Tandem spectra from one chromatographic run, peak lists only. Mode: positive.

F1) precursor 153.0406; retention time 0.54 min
strong (>30%): 153.042
medium (5-30%): 110.034 136.015 122.997

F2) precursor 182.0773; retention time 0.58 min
strong (>30%): 136.075 165.053 182.081
medium (5-30%): 123.043 119.049 147.043 141.956 159.971 91.053
weak (<5%): 90.094

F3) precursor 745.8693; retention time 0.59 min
strong (>30%): 132.102
medium (5-30%): 360.961 745.876 86.098 261.058 233.050 131.899 133.106 602.043 438.087

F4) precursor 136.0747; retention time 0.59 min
strong (>30%): 136.077
medium (5-30%): 119.051 121.064 107.044 117.056 120.058

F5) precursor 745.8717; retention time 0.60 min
strong (>30%): 132.101
medium (5-30%): 86.097 360.967 133.103 233.057 314.964 745.866 247.040 622.028 484.094

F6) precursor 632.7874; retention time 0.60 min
strong (>30%): 360.968 233.054
medium (5-30%): 614.774 318.961 234.059 632.782 487.869 219.040 192.056 388.395

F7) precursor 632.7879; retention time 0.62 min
strong (>30%): 360.967 233.057
medium (5-30%): 234.059 614.775 361.974 632.790 192.052
weak (<5%): 488.886 318.956 219.038

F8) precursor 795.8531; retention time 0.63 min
strong (>30%): 182.081 165.053
medium (5-30%): 136.075 622.018 173.079 360.955 180.973 795.844 352.101 165.019

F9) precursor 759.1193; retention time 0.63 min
strong (>30%): 622.027
medium (5-30%): 138.091 121.066 623.026 353.959 539.999 558.013 478.996 621.972 526.239

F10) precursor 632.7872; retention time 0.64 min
strong (>30%): 360.968 233.057
medium (5-30%): 614.781 487.870 361.974 318.960 632.787 189.064
weak (<5%): 192.052 234.067

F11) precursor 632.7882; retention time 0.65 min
strong (>30%): 360.969 233.056
medium (5-30%): 361.978 487.871 614.774 615.772 234.059 632.781 318.953
weak (<5%): 189.066

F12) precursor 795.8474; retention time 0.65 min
strong (>30%): 182.080 136.075
medium (5-30%): 183.086 165.052 119.049 233.054 184.083
weak (<5%): 552.373 636.763 644.018

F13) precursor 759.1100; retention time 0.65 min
strong (>30%): 622.026
medium (5-30%): 121.065 138.093 623.025 540.008 314.963 624.035 122.063 477.995
weak (<5%): 476.000

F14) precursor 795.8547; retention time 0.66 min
strong (>30%): 182.080 165.057
medium (5-30%): 136.077 183.085 360.969 614.780 123.041 578.791 176.069 192.060

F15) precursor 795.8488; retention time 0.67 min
strong (>30%): 182.083
medium (5-30%): 165.054 136.074 183.083 119.048
weak (<5%): 360.963 795.851 166.060 176.071 192.050

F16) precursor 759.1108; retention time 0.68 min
strong (>30%): 622.028 121.065 138.092
medium (5-30%): 540.004 415.980 623.030 475.993 505.855 455.995 575.444

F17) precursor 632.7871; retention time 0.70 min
strong (>30%): 360.967 233.056
medium (5-30%): 632.786 361.968 614.773 487.871 192.053 318.957
weak (<5%): 234.060 314.962

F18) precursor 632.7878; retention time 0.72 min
strong (>30%): 360.968 233.056
medium (5-30%): 361.970 614.774 632.787 234.059 192.054 487.870 318.958
weak (<5%): 314.964

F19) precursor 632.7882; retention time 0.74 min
strong (>30%): 360.968 233.056
medium (5-30%): 614.777 361.971 632.786 192.054 318.957 487.873 234.060
weak (<5%): 187.051

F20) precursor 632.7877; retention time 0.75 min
strong (>30%): 360.968 233.056
medium (5-30%): 361.972 614.774 192.053 632.786 487.872 234.058 318.958
weak (<5%): 314.963

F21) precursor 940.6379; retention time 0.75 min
strong (>30%): 633.751 314.961 634.250
medium (5-30%): 360.968 318.960 189.068 315.969 644.779 342.959 486.864

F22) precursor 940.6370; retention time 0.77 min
strong (>30%): 633.755 314.963 360.972
medium (5-30%): 634.256 644.760 233.053 189.067 626.748 506.846 486.843

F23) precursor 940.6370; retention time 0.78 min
strong (>30%): 633.754 314.963 360.969
medium (5-30%): 318.954 644.752 634.250 486.862 636.752 626.747 340.942

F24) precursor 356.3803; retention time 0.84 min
strong (>30%): 353.883
medium (5-30%): 166.866 344.877 195.978 305.854 326.892 314.968 345.368 215.002 354.375

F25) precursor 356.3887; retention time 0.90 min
strong (>30%): 166.866 353.887
medium (5-30%): 314.966 231.037 344.887 226.980 205.971 273.933 175.080 354.384

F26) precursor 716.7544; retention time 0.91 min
strong (>30%): 314.964 559.802 360.969 644.754
medium (5-30%): 670.731 315.964 187.051 361.969 192.055 480.814

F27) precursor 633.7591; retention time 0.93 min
strong (>30%): 360.968 233.056
medium (5-30%): 361.971 614.775 192.054 487.873 234.061 318.956
weak (<5%): 633.755 314.963

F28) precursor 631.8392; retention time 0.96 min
strong (>30%): 360.968 233.055
medium (5-30%): 361.970 614.775 192.053 487.872 234.061 318.958
weak (<5%): 314.963

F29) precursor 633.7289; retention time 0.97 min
strong (>30%): 360.968 233.055
medium (5-30%): 361.971 614.774 487.870 318.956 234.058 192.053
weak (<5%): 314.962 187.050

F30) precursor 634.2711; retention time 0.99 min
strong (>30%): 360.968 233.056
medium (5-30%): 361.971 192.054 614.775 487.871 234.059 318.957
weak (<5%): 314.962 187.051

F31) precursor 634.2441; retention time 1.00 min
strong (>30%): 360.968 233.056
medium (5-30%): 487.874 361.970 614.779 192.052 234.059 318.956
weak (<5%): 314.967

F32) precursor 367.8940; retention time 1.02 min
strong (>30%): 166.865 353.880 344.880
medium (5-30%): 189.065 354.386 358.951 187.037 314.960 340.949 245.937

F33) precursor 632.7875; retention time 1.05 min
strong (>30%): 360.968 233.056
medium (5-30%): 361.972 614.776 192.053 487.871 632.787 234.059
weak (<5%): 318.959 314.962

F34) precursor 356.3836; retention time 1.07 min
strong (>30%): 353.882 166.866 344.878
medium (5-30%): 204.984 267.934 314.966 315.961 276.936 289.924 331.889

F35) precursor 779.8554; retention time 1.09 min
strong (>30%): 166.087 120.082
medium (5-30%): 360.969 167.094 192.054 634.263 635.292 121.084 318.954 527.870

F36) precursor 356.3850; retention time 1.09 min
strong (>30%): 353.883 166.868 344.875
medium (5-30%): 187.051 314.956 204.985 217.956 231.039 354.381 272.948

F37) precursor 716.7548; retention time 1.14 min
strong (>30%): 314.960 559.801 587.798
medium (5-30%): 360.965 434.910 670.741 633.745 315.964 314.924 433.910

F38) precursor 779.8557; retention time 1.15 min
strong (>30%): 166.086 120.081
medium (5-30%): 167.091 360.970
weak (<5%): 779.853 233.054

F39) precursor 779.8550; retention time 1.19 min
strong (>30%): 166.086 120.080
medium (5-30%): 167.091 121.082 360.969
weak (<5%): 779.846

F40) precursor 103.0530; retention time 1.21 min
strong (>30%): 103.054
medium (5-30%): 84.957

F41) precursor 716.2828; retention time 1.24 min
strong (>30%): 314.960
medium (5-30%): 360.965 633.746 644.752 626.746 187.051 315.966 233.058 587.794 263.009

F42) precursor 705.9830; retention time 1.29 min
strong (>30%): 644.010 705.977
medium (5-30%): 602.024 645.016 582.009 84.082 378.972 622.046 397.041 233.053

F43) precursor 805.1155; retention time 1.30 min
strong (>30%): 184.094 182.079
medium (5-30%): 636.754 644.007 763.057 183.081 185.102 337.926 627.119 455.985

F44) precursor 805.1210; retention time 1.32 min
strong (>30%): 184.094 644.012
medium (5-30%): 622.025 182.073 560.813 469.448 394.992 790.923 453.489 245.174

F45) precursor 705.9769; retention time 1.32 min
strong (>30%): 644.010 705.980
medium (5-30%): 602.013 645.009 267.943 254.932 464.868 497.996 270.944 582.022

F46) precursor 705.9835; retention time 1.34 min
strong (>30%): 644.017 602.017 705.992
medium (5-30%): 644.995 582.018 173.035 241.970 374.961 210.035 540.999

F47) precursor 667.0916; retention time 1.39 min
strong (>30%): 622.026
medium (5-30%): 245.933 355.658 623.024 320.870 384.157 394.967 540.165 557.993 601.852

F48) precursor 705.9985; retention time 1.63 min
strong (>30%): 644.013
medium (5-30%): 602.026 645.018 393.960 452.781 513.470 159.012 254.920 688.586 547.291

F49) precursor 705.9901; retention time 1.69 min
strong (>30%): 644.013 705.985
medium (5-30%): 602.014 86.092 688.006 643.497 88.108 125.991 395.971 229.028

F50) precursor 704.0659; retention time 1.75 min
strong (>30%): 644.013
medium (5-30%): 602.030 643.894 603.038 204.976 340.922 645.040 225.881 310.997 485.291

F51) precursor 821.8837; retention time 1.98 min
strong (>30%): 803.878 821.893 374.986 500.882 804.888
medium (5-30%): 329.962 449.000 591.946 426.833 652.976

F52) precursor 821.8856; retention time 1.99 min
strong (>30%): 803.868 821.890 449.019
medium (5-30%): 602.911 597.749 374.981 804.885 542.886 626.779 560.898

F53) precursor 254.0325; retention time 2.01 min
strong (>30%): 195.112 238.119
medium (5-30%): 239.118 167.118 231.919 195.084 236.019 87.098 236.103 157.978

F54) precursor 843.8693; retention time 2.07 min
strong (>30%): 843.870
medium (5-30%): 528.868 840.855 542.897 436.014 644.009 340.938 329.121 395.014 572.974

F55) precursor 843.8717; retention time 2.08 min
strong (>30%): 843.867
medium (5-30%): 840.863 528.881 542.904 842.363 602.912 576.875 502.821 693.968 174.044

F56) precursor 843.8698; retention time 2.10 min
strong (>30%): 843.868
medium (5-30%): 840.872 841.352 602.915 528.879 558.855 411.827 533.891 315.958 543.904

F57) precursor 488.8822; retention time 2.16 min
strong (>30%): 235.071
medium (5-30%): 236.072 193.060 427.461 389.947 350.950
weak (<5%): 372.319 199.046 486.880 98.022

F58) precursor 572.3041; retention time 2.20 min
strong (>30%): 572.304
medium (5-30%): 157.099 490.978 483.509 497.784 213.126 398.086 566.991 527.300 229.114

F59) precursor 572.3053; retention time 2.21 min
strong (>30%): 572.304
medium (5-30%): 527.296 138.089 555.270 152.058 353.185 463.802 544.306 551.072 315.186

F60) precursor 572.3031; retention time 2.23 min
strong (>30%): 572.305
medium (5-30%): 152.059 128.069 171.109 129.104 258.145 159.113
weak (<5%): 282.107 381.171 257.157

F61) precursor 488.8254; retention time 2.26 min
strong (>30%): 360.914
medium (5-30%): 235.015 488.826 342.902 361.912 362.913 190.016 486.250 348.085 303.031

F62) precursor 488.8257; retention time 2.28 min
strong (>30%): 360.912
medium (5-30%): 488.821 342.903 361.919 314.905 362.904 319.916 273.885
weak (<5%): 235.021 249.071

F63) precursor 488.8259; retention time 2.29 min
strong (>30%): 360.914
medium (5-30%): 488.822 235.015 273.880 361.911 234.005 342.901 190.017
weak (<5%): 276.130 319.913

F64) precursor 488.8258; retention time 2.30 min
strong (>30%): 360.914 488.825
medium (5-30%): 342.900 361.915 235.019 362.916 275.895 234.008
weak (<5%): 316.926 344.892

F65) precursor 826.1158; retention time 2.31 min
strong (>30%): 622.032 205.097
medium (5-30%): 188.070 623.033 540.003 558.018 475.985
weak (<5%): 274.930 622.157 479.486

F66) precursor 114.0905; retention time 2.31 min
strong (>30%): 114.090
medium (5-30%): 99.007

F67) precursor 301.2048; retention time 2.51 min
strong (>30%): 283.174
medium (5-30%): 133.085 284.179 89.059 177.111 195.126
weak (<5%): 239.147 178.114 221.137

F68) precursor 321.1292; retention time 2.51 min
strong (>30%): 319.136
medium (5-30%): 261.129
weak (<5%): 262.139 213.183 163.035

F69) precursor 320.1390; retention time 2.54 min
strong (>30%): 320.140 261.132
medium (5-30%): 101.097 105.025 262.146 212.952 291.039 110.072 175.051 199.075

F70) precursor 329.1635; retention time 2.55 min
strong (>30%): 103.039 265.128 311.135
medium (5-30%): 191.091 103.077 209.101 312.138 163.097 147.066 266.133

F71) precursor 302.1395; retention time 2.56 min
strong (>30%): 284.129 302.141 227.096 187.074
medium (5-30%): 285.127 133.085 199.082 229.089 284.097 240.104

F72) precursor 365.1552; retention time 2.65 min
strong (>30%): 363.162 365.158
medium (5-30%): 305.159
weak (<5%): 309.221 126.093 363.214

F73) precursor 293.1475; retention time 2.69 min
strong (>30%): 293.149 275.139
medium (5-30%): 229.134 257.128 216.125 187.119 215.124 273.101 115.053 147.083

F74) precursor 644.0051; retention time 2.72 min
strong (>30%): 644.003
medium (5-30%): 640.994 272.963 383.063 535.518 602.044 631.497 364.145 408.962 641.030

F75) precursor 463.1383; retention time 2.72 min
strong (>30%): 461.137 182.037 463.139
medium (5-30%): 268.120 150.033 417.158 184.033 119.072 418.154 419.149

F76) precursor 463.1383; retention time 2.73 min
strong (>30%): 182.036 461.141 463.138 184.033
medium (5-30%): 268.123 417.153 183.042 193.082 150.039 185.038

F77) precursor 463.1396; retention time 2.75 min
strong (>30%): 461.141 182.038 184.036 463.139 417.147
medium (5-30%): 268.119 183.042 150.036 193.082 419.150

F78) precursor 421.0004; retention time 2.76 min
strong (>30%): 419.002 421.004
medium (5-30%): 200.992 221.013 238.988 365.161 167.070 121.005 240.981 207.054

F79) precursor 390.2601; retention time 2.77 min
strong (>30%): 371.227 133.086
medium (5-30%): 89.059 372.230 177.112 388.252 221.137
weak (<5%): 373.239 283.175 327.198

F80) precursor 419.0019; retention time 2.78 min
strong (>30%): 419.003 363.164 103.038
medium (5-30%): 238.986 221.019 237.025 305.160 353.180 417.226 400.182

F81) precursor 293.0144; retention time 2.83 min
strong (>30%): 293.014
medium (5-30%): 248.907 223.949 283.134
weak (<5%): 84.959 248.032 253.130 291.171 291.146 218.106

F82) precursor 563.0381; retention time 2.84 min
strong (>30%): 293.013
medium (5-30%): 295.015 294.015 271.032 311.025
weak (<5%): 156.012 363.010 116.030 292.949

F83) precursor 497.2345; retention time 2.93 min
strong (>30%): 497.237
medium (5-30%): 495.238
weak (<5%): 338.120 273.188 243.149 310.079 176.967 339.097 372.198 283.110

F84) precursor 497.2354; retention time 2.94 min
strong (>30%): 495.241
medium (5-30%): 497.236 437.233
weak (<5%): 438.240

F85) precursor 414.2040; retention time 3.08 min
strong (>30%): 273.122 414.200
medium (5-30%): 260.089 255.117 277.118 138.089 124.075 200.065 201.072 259.111

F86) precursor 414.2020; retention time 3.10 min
strong (>30%): 273.123 414.203 277.117
medium (5-30%): 260.093 274.128 138.092 278.123 200.070 256.119 168.066

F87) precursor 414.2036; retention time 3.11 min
strong (>30%): 273.122 414.202 138.091 277.117 255.112
medium (5-30%): 260.094 124.075 274.120 261.098 278.127

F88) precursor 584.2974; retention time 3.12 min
strong (>30%): 584.296 525.290
medium (5-30%): 526.290
weak (<5%): 527.298 187.030

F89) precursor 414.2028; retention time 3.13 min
strong (>30%): 273.123 414.201 277.117
medium (5-30%): 138.091 260.091 274.126 255.108 278.119 275.103 124.075

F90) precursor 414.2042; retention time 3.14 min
strong (>30%): 273.125 414.202 277.120 138.093
medium (5-30%): 255.114 260.093 124.075 275.098 274.113 227.115

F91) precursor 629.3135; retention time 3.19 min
strong (>30%): 629.315 627.319
medium (5-30%): 569.317 329.180 571.312
weak (<5%): 330.115 478.187 220.010 282.071 570.312

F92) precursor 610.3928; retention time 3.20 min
strong (>30%): 608.385 591.357 133.086
medium (5-30%): 89.059 592.368 177.113 610.395
weak (<5%): 309.194 221.137 594.370

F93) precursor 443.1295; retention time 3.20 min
strong (>30%): 443.129
medium (5-30%): 294.099 230.128 150.037 296.099 208.016 295.109 258.124 123.026 187.085

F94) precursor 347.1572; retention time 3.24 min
strong (>30%): 347.160
medium (5-30%): 204.063 339.206 139.097 345.177 152.067 222.135
weak (<5%): 147.032 175.053 284.069

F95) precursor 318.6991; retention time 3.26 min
strong (>30%): 89.058 133.085 150.090 177.114 196.094
medium (5-30%): 124.078 80.056 302.109 301.160 155.099

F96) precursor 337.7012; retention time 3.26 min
strong (>30%): 133.084 89.058 188.103 126.092 144.076 329.189 166.089 233.066 207.058 293.144

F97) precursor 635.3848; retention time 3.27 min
strong (>30%): 635.391 133.085 89.058 177.111
medium (5-30%): 353.223 329.179 103.037 543.717 221.135 574.352

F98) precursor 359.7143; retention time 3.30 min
strong (>30%): 133.085 89.059 166.091 188.102 144.077 177.109
medium (5-30%): 351.199 210.114 232.131 337.170

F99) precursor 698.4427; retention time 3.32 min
strong (>30%): 696.438 133.086 89.059
medium (5-30%): 679.410 177.112 87.042 698.435
weak (<5%): 680.405 221.139 134.089

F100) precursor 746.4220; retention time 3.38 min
strong (>30%): 746.421
weak (<5%): 89.060 742.469 743.501 133.085 178.115 517.897 728.744 476.044 631.571

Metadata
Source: Homo sapiens
Instrument: maXis impact HD
Preparation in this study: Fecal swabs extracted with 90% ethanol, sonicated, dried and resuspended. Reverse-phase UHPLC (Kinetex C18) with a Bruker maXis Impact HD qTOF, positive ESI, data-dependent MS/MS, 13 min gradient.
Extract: 90% ethanol-water
Method: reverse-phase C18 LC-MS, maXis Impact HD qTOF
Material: stool (fecal swab)
Project: American Gut Phase 1 - Metabolomics
Tags: human, stool, fecal, metabolome
Repository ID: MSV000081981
